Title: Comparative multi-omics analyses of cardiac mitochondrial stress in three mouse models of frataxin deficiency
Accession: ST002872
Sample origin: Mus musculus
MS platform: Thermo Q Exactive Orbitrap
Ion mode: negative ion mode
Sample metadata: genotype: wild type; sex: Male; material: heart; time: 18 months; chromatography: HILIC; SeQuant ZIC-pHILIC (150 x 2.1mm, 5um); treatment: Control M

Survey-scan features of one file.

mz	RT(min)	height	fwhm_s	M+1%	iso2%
136.991	11.50	2.3e4	14	-	-
191.010	11.50	2.3e4	16	-	-
75.010	11.50	1.5e4	6	-	-
317.057	11.52	1.1e5	12	-	-
228.036	11.52	5.7e4	14	-	-
266.005	11.52	4.8e4	11	-	-
478.098	11.52	4.2e4	11	-	-
145.618	11.52	4.0e4	11	-	-
280.103	11.52	4.0e4	13	-	-
146.475	11.52	3.9e4	7	-	-
155.010	11.52	3.4e4	33	-	-
152.071	11.52	2.9e4	13	-	-
228.049	11.54	1.6e5	16	-	-
244.022	11.54	1.2e5	12	-	-
145.805	11.54	1.0e5	11	-	-
146.289	11.54	9.3e4	10	-	-
184.038	11.54	8.0e4	16	-	-
100.040	11.54	5.4e4	87	-	-
139.051	11.54	4.8e4	119	-	-
500.081	11.54	3.9e4	7	-	-
486.091	11.54	3.7e4	7	-	-
343.091	11.54	3.4e4	10	-	-
204.004	11.54	3.1e4	17	-	-
234.098	11.54	3.0e4	22	-	-
484.116	11.54	2.9e4	10	-	-
455.095	11.56	7.7e4	10	-	-
152.002	11.56	4.5e4	11	-	-
423.029	11.56	4.4e4	21	-	-
126.003	11.56	3.9e4	29	-	-
331.055	11.56	3.9e4	12	-	-
173.045	11.56	3.5e4	72	-	-
357.134	11.56	3.4e4	11	-	-
117.075	11.56	3.4e4	76	-	-
198.024	11.56	3.2e4	6	-	-
121.040	11.56	2.9e4	14	-	-
97.029	11.56	2.5e4	6	-	-
172.098	11.56	2.4e4	15	-	-
183.970	11.58	1.4e5	14	-	-
201.981	11.58	9.2e4	13	-	-
302.055	11.58	9.2e4	12	-	-
767.109	11.58	6.2e4	13	36	-
116.934	11.58	4.5e4	79	-	-
353.027	11.58	4.3e4	13	-	-
175.051	11.58	3.1e4	56	-	-
203.067	11.58	2.9e4	11	-	-
220.028	11.58	2.5e4	8	-	-
128.030	11.60	8.0e4	17	-	-
146.065	11.60	6.9e4	14	-	-
416.141	11.60	6.8e4	7	-	-
129.032	11.60	4.4e4	26	-	-
157.062	11.60	4.2e4	77	-	-
128.074	11.60	3.6e4	10	-	-
161.009	11.60	3.2e4	27	-	-
162.077	11.60	3.0e4	19	-	-
144.006	11.60	2.9e4	34	-	-
188.035	11.60	2.5e4	13	-	-
634.152	11.62	1.2e5	8	-	-
788.088	11.62	5.4e4	13	-	-
96.987	11.62	2.8e4	62	-	-
153.067	11.62	2.6e4	25	-	-
112.047	11.62	2.4e4	51	-	-
337.078	11.62	2.3e4	5	-	-
106.005	11.64	1.1e5	233	-	-
626.603	11.64	3.8e4	7	-	-
148.015	11.64	2.7e4	10	-	-
157.034	11.64	1.3e4	7	-	-
128.040	11.66	7.4e4	31	-	-
138.031	11.66	6.4e4	127	-	-
323.047	11.66	6.1e4	5	-	-
303.041	11.66	3.8e4	6	-	-
523.076	11.66	2.8e4	9	-	-
176.046	11.66	2.6e4	21	-	-
193.024	11.66	2.3e4	12	-	-
557.079	11.66	2.3e4	6	-	-
190.051	11.66	2.2e4	14	-	-
171.030	11.66	2.0e4	10	-	-
218.067	11.68	1.4e5	15	-	-
251.052	11.68	1.3e5	17	-	-
127.999	11.68	7.3e4	18	-	-
441.079	11.68	4.8e4	6	-	-
257.176	11.68	3.8e4	67	-	-
115.023	11.68	3.2e4	30	-	-
314.064	11.68	2.8e4	12	-	-
137.940	11.68	2.3e4	61	-	-
138.982	11.68	2.1e4	9	-	-
119.039	11.68	2.0e4	21	-	-
487.100	11.70	1.2e5	12	-	-
170.046	11.70	8.9e4	417	-	-
294.083	11.70	8.1e4	10	-	-
141.056	11.70	4.8e4	83	-	-
450.068	11.70	4.1e4	6	-	-
132.018	11.70	3.9e4	12	-	-
213.017	11.70	1.8e4	9	-	-
186.040	11.70	1.7e4	16	-	-
479.093	11.72	9.0e4	16	-	-
157.087	11.72	8.5e4	418	-	-
642.119	11.72	5.6e4	9	-	-
402.125	11.72	4.7e4	12	-	-
214.021	11.72	4.5e4	15	-	-
259.057	11.72	3.9e4	14	-	-
533.105	11.72	3.3e4	10	-	-
461.096	11.72	2.9e4	12	-	-
135.056	11.72	2.3e4	62	-	-
121.999	11.74	1.1e5	242	-	-
115.921	11.74	9.8e4	16	-	-
71.014	11.74	8.2e4	37	-	-
110.985	11.74	7.7e4	16	-	-
128.031	11.74	5.9e4	32	-	-
661.127	11.74	3.8e4	11	-	-
94.981	11.74	3.7e4	56	-	-
303.014	11.74	3.5e4	12	-	-
72.009	11.74	3.2e4	54	-	-
197.056	11.74	2.1e4	9	-	-
139.023	11.74	2.1e4	37	-	-
108.996	11.74	2.0e4	18	-	-
289.026	11.76	1.3e5	12	-	-
123.902	11.76	9.2e4	117	-	-
230.007	11.76	5.0e4	16	-	-
173.118	11.76	2.4e4	17	-	-
127.076	11.76	2.3e4	30	-	-
140.071	11.76	2.2e4	24	-	-
436.052	11.78	1.4e5	10	-	-
265.067	11.78	8.9e4	14	-	-
501.075	11.78	8.7e4	16	-	-
444.045	11.78	4.6e4	11	-	-
131.823	11.78	4.5e4	16	-	-
324.996	11.78	3.9e4	10	-	-
289.054	11.78	2.9e4	5	-	-
269.088	11.78	2.5e4	20	-	-
234.020	11.78	1.8e4	11	-	-
132.071	11.81	1.5e5	7	-	-
458.033	11.81	5.5e4	11	-	-
124.051	11.81	4.8e4	84	-	-
303.023	11.81	4.4e4	12	-	-
279.026	11.81	4.3e4	16	-	-
132.239	11.81	3.9e4	14	-	-
118.041	11.81	3.4e4	91	-	-
420.074	11.81	3.3e4	10	-	-
309.019	11.81	2.9e4	11	-	-
181.025	11.81	2.7e4	64	-	-
343.117	11.81	2.5e4	11	-	-
232.955	11.81	2.2e4	9	-	-
442.055	11.81	2.2e4	9	-	-
131.663	11.81	2.0e4	9	-	-
274.104	11.83	6.9e4	10	-	-
132.049	11.83	5.9e4	222	-	-
132.013	11.83	5.4e4	7	-	-
464.051	11.83	4.5e4	10	-	-
380.086	11.83	4.1e4	9	-	-
402.068	11.83	2.7e4	6	-	-
331.013	11.83	2.7e4	12	-	-
217.083	11.83	2.6e4	10	-	-
214.033	11.85	1.5e5	17	-	-
143.976	11.85	1.1e5	15	-	-
229.998	11.85	7.9e4	17	-	-
261.072	11.85	6.8e4	10	-	-
636.198	11.85	2.6e4	12	-	-
157.025	11.85	1.8e4	11	-	-
148.023	11.85	1.7e4	13	-	-
483.077	11.85	1.7e4	7	-	-
247.049	11.87	1.6e5	16	-	-
127.999	11.87	9.1e4	24	-	-
309.031	11.87	7.5e4	15	-	-
251.989	11.87	5.4e4	17	-	-
180.030	11.87	4.1e4	88	-	-
128.073	11.87	2.5e4	10	-	-
97.029	11.87	2.2e4	18	-	-
145.040	11.87	2.1e4	21	-	-
213.067	11.87	2.0e4	10	-	-
179.014	11.89	1.4e5	85	-	-
133.999	11.89	8.2e4	45	-	-
99.006	11.89	6.9e4	43	-	-
230.022	11.89	5.5e4	18	-	-
136.891	11.89	4.8e4	15	-	-
162.041	11.89	4.8e4	15	-	-
266.089	11.89	4.1e4	61	-	-
217.007	11.89	3.9e4	11	-	-
149.988	11.89	2.6e4	10	-	-
379.069	11.89	2.5e4	6	-	-
243.062	11.89	2.3e4	14	-	-
109.000	11.89	1.9e4	16	-	-
110.001	11.89	1.8e4	36	-	-
194.906	11.91	1.2e5	10	-	-
308.098	11.91	1.0e5	10	-	-
278.981	11.91	5.1e4	6	-	-
242.052	11.91	4.2e4	6	-	-
189.989	11.91	3.4e4	10	-	-
468.128	11.91	2.4e4	10	-	-
162.056	11.91	2.2e4	10	-	-
151.026	11.91	1.9e4	8	-	-
203.067	11.91	1.9e4	9	-	-
326.026	11.93	1.5e5	5	-	-
200.056	11.93	1.4e5	11	-	-
382.100	11.93	1.4e5	8	-	-
116.928	11.93	9.0e4	18	-	-
324.087	11.93	8.5e4	10	-	-
217.030	11.93	7.8e4	8	-	-
174.992	11.93	6.0e4	54	-	-
357.104	11.93	5.1e4	11	-	-
560.080	11.93	3.5e4	10	-	-
